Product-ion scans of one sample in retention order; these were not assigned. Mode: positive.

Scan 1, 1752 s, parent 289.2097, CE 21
top: 203.085. high: 90.977 220.935. mid: 66.910 88.112 89.082 158.964.

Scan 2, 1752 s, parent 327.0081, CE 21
top: 202.090. high: 51.953 51.960 74.028 245.127.

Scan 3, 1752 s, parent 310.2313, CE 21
top: 310.232. high: 207.186. mid: 100.942 165.107 271.079.

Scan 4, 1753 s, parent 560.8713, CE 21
top: 143.053 157.013 281.037 341.367 421.879 461.526 489.805.

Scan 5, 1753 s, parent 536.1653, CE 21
top: 203.085. high: 299.061 536.165. mid: 85.079 91.979 122.838 122.999 127.115 141.846 179.061 281.053 315.287 519.143.

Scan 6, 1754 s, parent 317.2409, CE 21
top: 102.128. high: 88.112 97.874 151.966 202.090 244.028 299.160.

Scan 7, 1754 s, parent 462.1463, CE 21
top: 57.931 67.961 72.012 104.853 215.943 317.085.

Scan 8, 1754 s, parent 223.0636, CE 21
top: 223.064. mid: 59.993 149.023 183.222 218.054.

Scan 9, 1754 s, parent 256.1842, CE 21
top: 256.184. mid: 194.009. low: 122.165 154.000.

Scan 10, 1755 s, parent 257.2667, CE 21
top: 257.267. low: 130.982 233.829 244.914 246.173.

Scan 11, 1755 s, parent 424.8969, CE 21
top: 158.964. mid: 60.923 144.019 187.100 198.163 233.255 319.137 410.938 416.760 424.896.

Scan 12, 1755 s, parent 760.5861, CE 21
top: 281.051 299.062. high: 149.045 184.074 221.084 225.043 239.094 282.051 283.049 300.062 301.060 355.069 356.070 361.029 417.033 429.088 430.093 431.087 505.105. mid: 82.969 93.900 104.939 197.867 298.134 357.069 359.029 667.864 734.400.

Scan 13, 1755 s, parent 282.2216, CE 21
top: 203.085 282.221. mid: 60.995 66.976 86.019 90.977 224.792.

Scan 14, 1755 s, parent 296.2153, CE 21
top: 296.215. high: 203.085 207.185. mid: 90.977 125.107. low: 148.833 250.855.

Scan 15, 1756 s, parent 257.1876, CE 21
top: 203.085 257.188.

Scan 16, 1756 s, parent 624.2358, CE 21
top: 624.236. high: 77.093 168.972 221.085 239.096.

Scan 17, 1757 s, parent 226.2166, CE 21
top: 226.215. high: 203.086. mid: 90.977 108.944 154.159.

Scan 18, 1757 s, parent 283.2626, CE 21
top: 203.085. high: 283.263. mid: 56.060 57.034 59.978 240.123 281.150.

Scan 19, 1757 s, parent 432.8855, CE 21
top: 432.885. high: 139.851 255.189 268.991 405.139.

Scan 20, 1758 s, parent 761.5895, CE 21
top: 281.053 299.062 300.063 355.070 360.031 417.035 432.085. high: 84.954 210.880 446.988.

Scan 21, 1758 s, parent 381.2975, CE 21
top: 203.085. high: 381.297. mid: 57.078 93.099 94.080 265.105.

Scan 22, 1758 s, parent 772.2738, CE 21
top: 88.012 119.190 134.241 154.218 161.386 324.422 388.037 502.350.

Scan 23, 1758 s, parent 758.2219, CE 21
top: 758.222. mid: 299.062 355.070 359.029. low: 79.892 132.008 149.045 162.819 167.056 184.074 221.085 225.043 239.095 281.052 285.009 341.018 344.975 415.036 429.089 449.184 503.108 571.225 622.391.

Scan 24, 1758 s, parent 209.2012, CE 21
top: 209.201. low: 97.958 119.927 149.023.

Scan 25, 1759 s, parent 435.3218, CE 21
top: 54.526 80.004 90.427 98.984 100.683 134.595 154.038 219.450.

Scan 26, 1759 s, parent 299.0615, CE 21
top: 179.873 204.986 228.286.

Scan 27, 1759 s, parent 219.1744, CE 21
top: 219.174. low: 134.117.

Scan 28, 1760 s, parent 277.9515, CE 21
top: 203.085. mid: 121.897 243.203.

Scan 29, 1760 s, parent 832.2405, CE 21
top: 832.239. high: 355.070. mid: 221.084 281.051 299.062. low: 225.044 239.095 256.019 259.975 351.038 359.032 415.035 429.090 497.203 797.048.

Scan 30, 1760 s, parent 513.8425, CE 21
top: 65.578 66.249 66.479 74.359 82.417 94.517 110.006 162.232 223.617.

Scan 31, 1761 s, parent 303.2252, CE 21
top: 102.128. high: 53.854 53.877 56.535 60.005 89.586 93.565 128.758 129.389 226.040 233.397.

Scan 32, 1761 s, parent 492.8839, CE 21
top: 102.128. mid: 158.964. low: 103.131 196.136 336.393.

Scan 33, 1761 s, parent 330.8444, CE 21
top: 99.099 119.029 167.080 217.204 324.941.

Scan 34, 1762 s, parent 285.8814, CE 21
top: 202.078. mid: 119.868 146.121 285.882.

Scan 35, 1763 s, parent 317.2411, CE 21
top: 102.128 202.078. mid: 58.015 118.888 275.115.

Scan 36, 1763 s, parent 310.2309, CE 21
top: 202.078 310.232. high: 207.186. mid: 63.995 108.878 109.044 125.107 156.814 287.040.

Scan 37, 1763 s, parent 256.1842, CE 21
top: 256.184. mid: 194.009 202.078. low: 60.900 63.009 66.095 128.951 164.006 251.125.

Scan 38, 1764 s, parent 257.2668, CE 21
top: 257.267. high: 202.078. low: 51.923 66.938.

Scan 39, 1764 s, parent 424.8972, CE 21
top: 202.078. high: 158.964 424.897. mid: 98.993 288.922 316.917.

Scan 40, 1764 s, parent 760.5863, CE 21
top: 202.078 299.061. high: 184.073 281.051 300.062 301.059 359.029 505.104. mid: 113.105 131.087 149.045 221.085 341.016 343.017 355.069 357.067 361.027 415.035 417.036 418.919 431.087 551.647 623.571 707.332 727.893 760.582.

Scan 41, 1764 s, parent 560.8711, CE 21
top: 202.077. mid: 86.011 158.964 203.085 238.750 306.946 370.793 480.164.

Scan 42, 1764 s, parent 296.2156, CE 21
top: 296.215. high: 207.186. mid: 90.977 125.107. low: 101.897 104.930 176.090 180.791.

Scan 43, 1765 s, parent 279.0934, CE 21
top: 149.023 279.093. high: 167.034. mid: 57.070 91.954 251.069. low: 57.975 68.094 129.958 204.137 223.075 228.215 229.275.

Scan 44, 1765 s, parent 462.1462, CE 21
top: 53.207 71.747 77.227 85.254 92.617 97.422 98.133 147.721 160.703 172.307 272.623 386.900 419.562.

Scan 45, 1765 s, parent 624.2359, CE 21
top: 624.238. high: 221.085 239.095 295.103 469.771. mid: 90.094 108.975 149.044 369.120 389.720 403.887 444.483 566.454.

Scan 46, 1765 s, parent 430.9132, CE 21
top: 203.085. high: 158.964. mid: 89.913 98.984 170.196 208.953. low: 75.975.

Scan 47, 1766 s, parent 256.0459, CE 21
top: 256.046. high: 194.009. low: 64.987.

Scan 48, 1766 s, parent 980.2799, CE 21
top: 980.278. high: 143.022 166.015 301.040 308.968 527.691 677.491 758.204 855.870 921.411.

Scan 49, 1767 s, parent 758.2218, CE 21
top: 758.221. high: 299.062. mid: 281.051 355.071 359.028 415.037 429.088 503.108. low: 149.045 167.055 197.085 202.090 221.084 225.043 239.094 272.783 289.871 326.758 333.259 341.019 344.976 357.357 384.848 538.615.

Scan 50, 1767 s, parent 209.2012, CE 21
top: 209.201. low: 48.034 50.964 75.971 122.125 131.877 157.060 165.935.

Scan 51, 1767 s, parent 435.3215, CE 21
top: 203.085. mid: 57.671 67.997 74.215 81.849 133.199 137.618 332.607.

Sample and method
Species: Homo sapiens; human cytomegalovirus
Acquired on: Thermo Orbitrap Exploris 240
Study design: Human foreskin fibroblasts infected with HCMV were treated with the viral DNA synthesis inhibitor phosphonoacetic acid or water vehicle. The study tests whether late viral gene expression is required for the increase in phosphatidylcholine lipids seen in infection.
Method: positive mode, reversed phase C18
Time: 72 hours post infection
Material: cultured primary fibroblast cells
Strain: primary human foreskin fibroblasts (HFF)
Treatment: HCMV infection with vehicle (water)
Study: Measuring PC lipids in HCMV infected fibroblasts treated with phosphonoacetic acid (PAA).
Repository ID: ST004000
